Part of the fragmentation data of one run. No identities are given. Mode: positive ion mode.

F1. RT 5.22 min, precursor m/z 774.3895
VS [50-100%]: 428.212
S [20-50%]: 331.160,473.272,474.278
M [5-20%]: 120.082,172.115,195.110,215.140,216.097,229.157,244.130,245.115,319.184,347.178,410.196,429.216,475.281,771.474

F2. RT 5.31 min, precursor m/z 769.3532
VS [50-100%]: 473.278,769.358
S [20-50%]: 474.283
M [5-20%]: 120.086,130.088,199.145,217.139,245.133,263.139,279.175,360.198,376.224,377.234,395.268,428.216,475.293,572.334,672.308

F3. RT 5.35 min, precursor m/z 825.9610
VS [50-100%]: 344.180
S [20-50%]: 227.105,230.115,583.324,725.411,726.415
M [5-20%]: 169.133,197.133,199.110,296.194,326.209,331.162,342.182,608.344,626.354,707.407,708.421,727.437

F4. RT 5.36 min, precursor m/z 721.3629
VS [50-100%]: 244.130
S [20-50%]: 253.220,281.221
M [5-20%]: 215.099,215.140,227.097,229.156,279.161,282.218,378.283,379.276,401.129,440.252,441.265,477.344,534.217,587.298,622.022

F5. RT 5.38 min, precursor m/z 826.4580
VS [50-100%]: 227.102,344.181,583.324
S [20-50%]: 197.128,230.113,296.199,331.164,455.264,707.408,725.414
M [5-20%]: 199.109,229.118,342.183,345.188,395.266,472.290,555.331,626.351

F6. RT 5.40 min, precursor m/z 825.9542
VS [50-100%]: 227.102,344.178,583.323
S [20-50%]: 197.127,229.117,230.111,245.120,296.197,342.171,345.193,455.265,496.311,626.349,707.407,725.417
M [5-20%]: 199.107,456.267,584.335

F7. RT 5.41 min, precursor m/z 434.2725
VS [50-100%]: 171.044,197.128,199.076
S [20-50%]: 169.132,296.196,395.263
M [5-20%]: 120.080,172.044,181.062,195.106,197.091,198.136,201.086,297.198,342.184,365.255,367.264,393.246

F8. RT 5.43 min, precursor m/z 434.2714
VS [50-100%]: 171.043,197.130,199.075,296.194,395.268
S [20-50%]: 169.136,200.079
M [5-20%]: 91.055,120.079,172.047,198.136,201.083,217.135,294.181,297.211,367.278,393.254,396.266

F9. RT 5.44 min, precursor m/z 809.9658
VS [50-100%]: 360.195
S [20-50%]: 263.141
M [5-20%]: 126.091,185.044,185.073,197.131,200.141,211.144,228.143,229.143,308.205,361.198,433.155,459.258,638.349,639.341,643.983,725.409

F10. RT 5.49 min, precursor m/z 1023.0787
VS [50-100%]: 360.188
S [20-50%]: 263.139,361.196,653.351
M [5-20%]: 195.110,340.163,362.204,397.206,409.231,453.250,459.258,540.282,583.304,635.361,653.415,654.380,790.738,977.519

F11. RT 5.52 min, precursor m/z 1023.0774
VS [50-100%]: 360.191
S [20-50%]: 263.138,653.368
M [5-20%]: 197.120,326.209,361.193,453.242,459.271,636.334,639.344,654.370
W [0-5%]: 195.113,203.108,215.135,340.169,360.132,362.196,782.843

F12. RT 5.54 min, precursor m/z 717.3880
VS [50-100%]: 245.112,409.207
S [20-50%]: 169.132,310.139,342.179,381.211,455.262,508.275,583.324
M [5-20%]: 197.130,246.117,292.129,410.205,427.275,472.290,480.285,584.328,682.385

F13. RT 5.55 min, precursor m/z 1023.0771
VS [50-100%]: 360.194
M [5-20%]: 263.141,340.161,361.192,636.341,638.357,653.375,751.349
W [0-5%]: 147.081,211.058,264.148,537.318,541.295,654.378,839.706,934.522,957.911,990.394

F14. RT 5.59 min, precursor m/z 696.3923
VS [50-100%]: 245.111
S [20-50%]: 200.138,342.182,583.325
M [5-20%]: 155.121,181.092,217.137,246.116,308.194,409.251,427.271,455.259,456.274,473.283,486.273,584.328,620.343,638.353

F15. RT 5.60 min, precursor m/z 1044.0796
VS [50-100%]: 245.111
S [20-50%]: 583.325,827.426
M [5-20%]: 246.111,308.193,342.181,355.160,455.259,584.329,638.347,828.427,829.433,865.460,1032.594,1033.604
W [0-5%]: 356.155,373.178,472.287

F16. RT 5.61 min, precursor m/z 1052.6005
VS [50-100%]: 245.111
S [20-50%]: 827.428,941.512
M [5-20%]: 200.138,242.148,246.117,342.180,373.173,583.317,584.328,638.352,818.974,819.457,828.439,933.551,941.014,942.023,1032.596

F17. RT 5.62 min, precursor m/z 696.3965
VS [50-100%]: 245.114
S [20-50%]: 200.140,246.113,455.265,583.322
M [5-20%]: 86.095,155.121,195.114,197.128,213.123,217.132,308.196,342.183,427.276,538.304,584.317,622.022,638.353

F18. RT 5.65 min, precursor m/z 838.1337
VS [50-100%]: 245.112
S [20-50%]: 583.316,653.362
M [5-20%]: 226.118,296.197,340.161,342.185,427.273,453.246,455.263,486.268,584.328,635.346,638.346,654.359,821.408,827.432,828.434

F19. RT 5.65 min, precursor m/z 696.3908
VS [50-100%]: 200.141,245.117,583.335
S [20-50%]: 228.138,342.179
M [5-20%]: 120.084,183.111,217.133,246.118,308.202,391.233,455.273,456.269,620.342,622.020,638.333,638.363,639.329

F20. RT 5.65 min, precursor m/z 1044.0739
VS [50-100%]: 245.113
S [20-50%]: 583.318,827.424
M [5-20%]: 200.140,246.115,314.186,373.178,455.264,472.298,554.340,584.328,638.345,828.432,866.462,1032.588
W [0-5%]: 326.204,456.259,1033.627

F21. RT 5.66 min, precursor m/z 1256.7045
VS [50-100%]: 245.113,583.325,827.430
S [20-50%]: 653.369,828.433
M [5-20%]: 226.124,340.163,453.245,455.267,584.323,635.361,636.351,638.347,654.367,829.437,926.514,927.500,1032.617

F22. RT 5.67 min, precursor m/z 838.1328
VS [50-100%]: 245.114
S [20-50%]: 583.328
M [5-20%]: 226.120,246.118,340.158,342.181,427.265,453.246,454.256,455.266,472.294,537.303,584.326,638.357,653.359,654.362,827.429,828.432

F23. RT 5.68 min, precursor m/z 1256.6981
VS [50-100%]: 245.113,583.323,827.429
S [20-50%]: 584.327,653.355,654.361,828.426
M [5-20%]: 246.118,355.161,453.240,455.259,540.284,585.320,636.328,829.435,926.505,927.517,1032.593

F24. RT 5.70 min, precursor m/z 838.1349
VS [50-100%]: 245.113
S [20-50%]: 583.322
M [5-20%]: 226.122,246.117,296.202,340.160,342.182,409.245,453.244,455.269,472.295,584.323,636.343,638.345,653.365,821.418,827.421,828.430

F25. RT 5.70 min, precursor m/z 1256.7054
VS [50-100%]: 245.112,827.437
S [20-50%]: 455.267,583.323,653.364,828.434
M [5-20%]: 246.116,355.170,453.258,456.265,584.339,636.337,654.368,829.449,926.497,927.490,1032.619,1033.606

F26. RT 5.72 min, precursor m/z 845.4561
VS [50-100%]: 245.113
S [20-50%]: 340.156,583.324,843.407
M [5-20%]: 120.080,126.055,230.107,246.114,296.184,341.150,342.182,453.253,454.244,455.282,537.287,584.323,653.357,827.421

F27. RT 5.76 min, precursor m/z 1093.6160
VS [50-100%]: 344.183
S [20-50%]: 227.104,583.329,926.499,927.508
M [5-20%]: 199.109,229.124,247.131,345.180,454.228,455.281,472.242,584.325,585.329,638.355,928.505,1032.634,1033.613

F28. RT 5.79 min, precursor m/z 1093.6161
VS [50-100%]: 344.179
S [20-50%]: 227.103,583.330,926.494,927.503
M [5-20%]: 199.106,229.122,345.182,454.219,455.264,472.241,472.281,584.326,638.337,865.478,928.491,1025.561,1032.612

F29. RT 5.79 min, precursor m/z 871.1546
VS [50-100%]: 344.180
S [20-50%]: 227.102,340.159,453.243,583.318,653.356
M [5-20%]: 199.107,226.121,342.179,345.189,454.235,455.270,584.310,584.345,635.360,636.334,638.359,682.406

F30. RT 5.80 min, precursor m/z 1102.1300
VS [50-100%]: 344.183
S [20-50%]: 583.323,926.512,927.506,991.056
M [5-20%]: 199.107,200.147,227.103,228.131,247.131,345.188,472.242,473.278,638.347,928.515,990.536,991.554,1032.607

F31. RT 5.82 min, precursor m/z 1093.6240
VS [50-100%]: 344.179
S [20-50%]: 227.100,345.189,583.313,926.493,927.487
M [5-20%]: 199.106,308.209,314.187,342.189,455.254,472.237,472.280,584.335,638.346,639.349,928.472,1032.604

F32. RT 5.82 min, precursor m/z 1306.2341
VS [50-100%]: 344.184,926.493
S [20-50%]: 227.107,583.321,653.364,927.500
M [5-20%]: 345.182,455.222,455.268,472.230,584.307,584.339,635.355,638.362,654.368,928.494,1032.589,1032.658

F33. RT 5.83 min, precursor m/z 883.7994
VS [50-100%]: 226.119,340.155,344.178
S [20-50%]: 173.129,227.096,425.243,453.246,653.389,816.768,817.091,817.441
M [5-20%]: 229.117,247.129,345.174,426.217,583.317,817.169,817.738

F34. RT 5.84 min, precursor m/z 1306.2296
VS [50-100%]: 344.183,926.498,927.502
S [20-50%]: 227.102,345.187,472.243,583.326,653.366
M [5-20%]: 199.106,453.245,454.234,455.267,584.330,635.351,654.365,928.517,1025.568,1032.619

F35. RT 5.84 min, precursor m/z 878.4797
VS [50-100%]: 344.183
S [20-50%]: 197.129,199.109,227.105,340.163,453.251,473.284,583.327,653.371
M [5-20%]: 173.128,226.123,229.120,245.119,342.185,454.257,472.284,584.321,654.369

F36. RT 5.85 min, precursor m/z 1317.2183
VS [50-100%]: 344.182,653.363,926.496
S [20-50%]: 227.098,340.160,345.181,583.327,635.356,654.372,927.515,949.479,1317.222
M [5-20%]: 229.118,453.259,472.229,585.325,928.480,948.479

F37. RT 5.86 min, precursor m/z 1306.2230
VS [50-100%]: 344.182,926.496
S [20-50%]: 229.119,653.356,927.503,928.509
M [5-20%]: 227.102,340.165,342.173,345.189,455.237,472.236,583.323,584.325,636.337,654.363,1032.588,1033.620

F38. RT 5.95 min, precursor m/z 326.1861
VS [50-100%]: 135.091
S [20-50%]: 136.103
M [5-20%]: 118.067,136.068,137.104,140.997,144.078,160.102,163.119,164.107,179.152,227.077,250.096,252.115,270.084,318.042
W [0-5%]: 169.094,172.126

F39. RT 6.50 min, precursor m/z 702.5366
VS [50-100%]: 299.061,355.071
S [20-50%]: 223.066,225.043,285.009,341.019,356.070,357.070,359.029,371.099,429.088
M [5-20%]: 267.000,281.048,297.080,300.062,301.065,372.102,430.089

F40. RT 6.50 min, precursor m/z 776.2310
VS [50-100%]: 355.070
S [20-50%]: 223.063,299.062,356.074,359.030,371.103,429.090
M [5-20%]: 149.044,224.062,225.044,281.052,285.012,300.064,341.019,357.068,372.103,430.095,445.118

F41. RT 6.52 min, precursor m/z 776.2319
VS [50-100%]: 355.069
S [20-50%]: 223.065,299.063,356.072,359.028,371.103
M [5-20%]: 225.044,267.000,281.053,285.009,297.083,300.059,341.019,357.071,360.031,372.104,429.090,445.119

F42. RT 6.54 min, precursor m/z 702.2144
VS [50-100%]: 355.070
S [20-50%]: 223.062,285.008,299.062,341.018,356.068,359.031,371.099,429.091
M [5-20%]: 167.052,224.063,225.045,281.050,300.066,357.068,360.030,361.029,430.096

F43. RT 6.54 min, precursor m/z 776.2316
VS [50-100%]: 355.071
S [20-50%]: 299.062,356.071,359.032,371.105
M [5-20%]: 223.066,225.048,266.999,281.049,285.010,297.084,300.063,341.020,357.068,360.031,373.083,429.091,430.089

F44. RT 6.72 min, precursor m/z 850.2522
VS [50-100%]: 355.070
S [20-50%]: 299.063,356.071,357.070,359.029,371.099
M [5-20%]: 167.052,207.035,223.064,240.098,266.999,281.051,285.013,297.085,341.011,372.103,429.093,445.130

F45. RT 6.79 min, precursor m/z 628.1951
VS [50-100%]: 355.070
S [20-50%]: 223.065,225.044,285.009,299.062,356.070,357.069,371.101
M [5-20%]: 224.064,267.001,281.052,286.012,300.063,341.020,359.029,372.099,373.097,429.090

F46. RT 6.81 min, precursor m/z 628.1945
VS [50-100%]: 223.065,355.070
S [20-50%]: 225.044,267.001,281.053,285.012,299.065,356.072,359.028
M [5-20%]: 167.055,207.032,224.067,286.009,300.065,341.020,357.068,371.096,373.080

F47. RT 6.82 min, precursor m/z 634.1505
VS [50-100%]: 634.149
S [20-50%]: 225.055,287.007,301.057,357.070,358.069
M [5-20%]: 223.063,224.068,268.992,300.064,343.018,355.065,356.071,359.065,362.027,372.104,373.108,375.082

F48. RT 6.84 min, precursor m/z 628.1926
VS [50-100%]: 223.064,355.068
S [20-50%]: 225.043,266.997,281.050,285.007,299.061,356.070,359.027,371.095
M [5-20%]: 149.048,167.053,224.067,286.008,300.060,341.018,357.064,429.086

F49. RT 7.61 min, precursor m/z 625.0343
VS [50-100%]: 622.031
S [20-50%]: 623.035
M [5-20%]: 477.994,540.004
W [0-5%]: 331.952,351.965,353.949,393.966,413.981,415.974,455.987,475.992,478.972,478.996,541.005,558.017

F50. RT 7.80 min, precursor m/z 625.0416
VS [50-100%]: 622.030
S [20-50%]: 623.036
M [5-20%]: 477.990,540.008
W [0-5%]: 289.941,331.954,351.962,393.973,413.975,415.972,455.987,475.997,478.987,541.013,558.017,559.023

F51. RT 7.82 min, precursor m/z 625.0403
VS [50-100%]: 622.031
S [20-50%]: 623.033
M [5-20%]: 477.992,540.008
W [0-5%]: 331.957,351.967,393.972,413.975,415.974,455.990,457.988,475.994,478.991,541.013,558.021,559.022

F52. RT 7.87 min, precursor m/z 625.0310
VS [50-100%]: 622.030
S [20-50%]: 623.033
M [5-20%]: 540.008,558.018
W [0-5%]: 289.946,331.956,351.961,393.973,413.976,415.976,455.987,457.984,476.000,477.990,478.990,541.010

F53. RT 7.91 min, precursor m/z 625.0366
VS [50-100%]: 622.029
S [20-50%]: 623.034
M [5-20%]: 477.991,540.008
W [0-5%]: 289.946,331.954,351.963,393.969,413.976,415.978,455.985,475.998,478.998,541.018,558.016

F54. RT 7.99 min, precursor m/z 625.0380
VS [50-100%]: 622.034
S [20-50%]: 623.037
M [5-20%]: 540.012
W [0-5%]: 289.944,290.929,331.958,351.962,393.972,413.979,415.976,455.988,476.000,477.992,478.999,541.013,558.018,559.019

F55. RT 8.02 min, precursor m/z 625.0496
VS [50-100%]: 622.034
S [20-50%]: 623.038
M [5-20%]: 477.988,540.010
W [0-5%]: 289.941,331.955,351.964,393.971,413.978,415.977,455.986,475.996,476.995,478.986,541.011,558.019

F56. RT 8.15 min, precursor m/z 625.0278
VS [50-100%]: 622.025
S [20-50%]: 623.030
M [5-20%]: 477.987,540.006,558.017
W [0-5%]: 289.942,290.929,331.953,351.958,393.973,413.977,415.973,455.995,457.985,475.987,541.009,559.024

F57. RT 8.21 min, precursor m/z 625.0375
VS [50-100%]: 622.026
S [20-50%]: 623.030
M [5-20%]: 477.990,540.009
W [0-5%]: 269.939,331.955,351.958,353.960,393.976,413.981,415.977,455.994,475.992,478.992,541.007,558.015,559.020

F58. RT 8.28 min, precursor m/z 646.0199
VS [50-100%]: 644.011
M [5-20%]: 132.975,155.008,224.971,268.851,354.936,448.895,456.669,638.016,643.900,644.138

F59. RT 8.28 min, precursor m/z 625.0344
VS [50-100%]: 622.033
S [20-50%]: 623.036
M [5-20%]: 477.991,540.009
W [0-5%]: 289.944,331.958,351.960,393.973,413.979,415.972,455.992,475.991,478.993,541.015,558.017,559.026

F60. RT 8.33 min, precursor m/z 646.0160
VS [50-100%]: 644.008
M [5-20%]: 185.042,201.003,253.972,261.023,298.945,299.031,300.948,347.004,388.040,421.060,434.921,440.900,470.797,477.265,643.939,646.007
W [0-5%]: 301.214

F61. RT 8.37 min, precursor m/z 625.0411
VS [50-100%]: 622.023
S [20-50%]: 623.026
M [5-20%]: 540.000
W [0-5%]: 289.948,290.924,331.956,351.962,393.972,413.974,415.975,455.982,475.991,476.998,477.988,478.975,541.011,558.012

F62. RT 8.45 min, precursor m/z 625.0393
VS [50-100%]: 622.030
S [20-50%]: 623.036
M [5-20%]: 540.007
W [0-5%]: 331.958,351.960,393.974,413.986,415.975,455.989,475.991,477.988,541.010,558.023

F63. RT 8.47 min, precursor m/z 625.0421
VS [50-100%]: 622.033
S [20-50%]: 623.036
M [5-20%]: 477.991,540.007
W [0-5%]: 289.943,331.954,351.958,353.957,393.964,413.975,415.972,455.987,457.983,475.996,478.995,541.012,558.019,559.019

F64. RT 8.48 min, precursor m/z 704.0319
VS [50-100%]: 644.010
S [20-50%]: 645.011
M [5-20%]: 399.993,427.923,452.854,602.006,622.007

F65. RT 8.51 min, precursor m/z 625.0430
VS [50-100%]: 622.031
S [20-50%]: 623.033
M [5-20%]: 477.991,540.002,558.010
W [0-5%]: 125.992,289.942,331.948,351.956,393.971,413.979,415.963,455.985,475.990,478.973,541.007,559.023

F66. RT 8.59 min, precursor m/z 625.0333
VS [50-100%]: 622.030
S [20-50%]: 623.034
M [5-20%]: 477.989,540.005
W [0-5%]: 289.946,331.958,393.971,413.981,415.972,455.993,457.982,475.996,541.008,542.008,558.020,559.030

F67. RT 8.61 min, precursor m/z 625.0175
VS [50-100%]: 622.031
S [20-50%]: 623.032
M [5-20%]: 477.990,540.006
W [0-5%]: 269.932,289.943,331.953,351.960,393.971,413.980,415.965,455.988,475.994,478.995,541.007,558.026,559.013

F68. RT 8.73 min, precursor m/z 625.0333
VS [50-100%]: 622.031
S [20-50%]: 623.033
M [5-20%]: 477.991,540.010
W [0-5%]: 269.941,287.948,331.959,351.961,393.974,413.980,415.967,455.988,475.996,478.993,541.010,558.015,559.021,622.932

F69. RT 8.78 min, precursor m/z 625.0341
VS [50-100%]: 622.026
S [20-50%]: 623.029
M [5-20%]: 540.006
W [0-5%]: 331.954,393.976,413.984,415.973,455.985,457.980,475.997,477.994,541.007,558.020,559.022

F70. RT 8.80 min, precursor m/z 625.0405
VS [50-100%]: 622.019
S [20-50%]: 623.023
M [5-20%]: 477.978,539.999,558.006
W [0-5%]: 287.946,289.943,331.947,333.947,351.949,393.966,413.968,415.962,455.982,475.982,478.980,541.005,559.011

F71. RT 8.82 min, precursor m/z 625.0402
VS [50-100%]: 622.031
S [20-50%]: 623.034
M [5-20%]: 540.009
W [0-5%]: 287.952,331.955,351.958,393.975,413.980,415.973,455.987,475.995,477.997,541.009,558.022

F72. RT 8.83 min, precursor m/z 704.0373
VS [50-100%]: 644.021
M [5-20%]: 525.280,602.017,644.977,645.025
W [0-5%]: 314.992,325.050,432.462,482.885,567.949,602.108,621.902,639.979,662.120

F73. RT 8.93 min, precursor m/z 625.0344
VS [50-100%]: 622.026
S [20-50%]: 623.027
M [5-20%]: 540.009
W [0-5%]: 291.938,331.950,393.971,413.972,415.969,455.996,475.987,477.989,478.984,541.008,558.019

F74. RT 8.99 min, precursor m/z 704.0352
VS [50-100%]: 644.012
S [20-50%]: 645.021
M [5-20%]: 249.996,384.819,388.032,394.034,434.963,474.828,601.176,602.026,622.014,644.093,644.940
W [0-5%]: 471.007,519.995

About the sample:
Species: Staphylococcus aureus
Instrument: impact
Strain: D712
Medium: RPMI + 10% LB
Time: 3.75 h
Method: positive polarity, MS2
Title: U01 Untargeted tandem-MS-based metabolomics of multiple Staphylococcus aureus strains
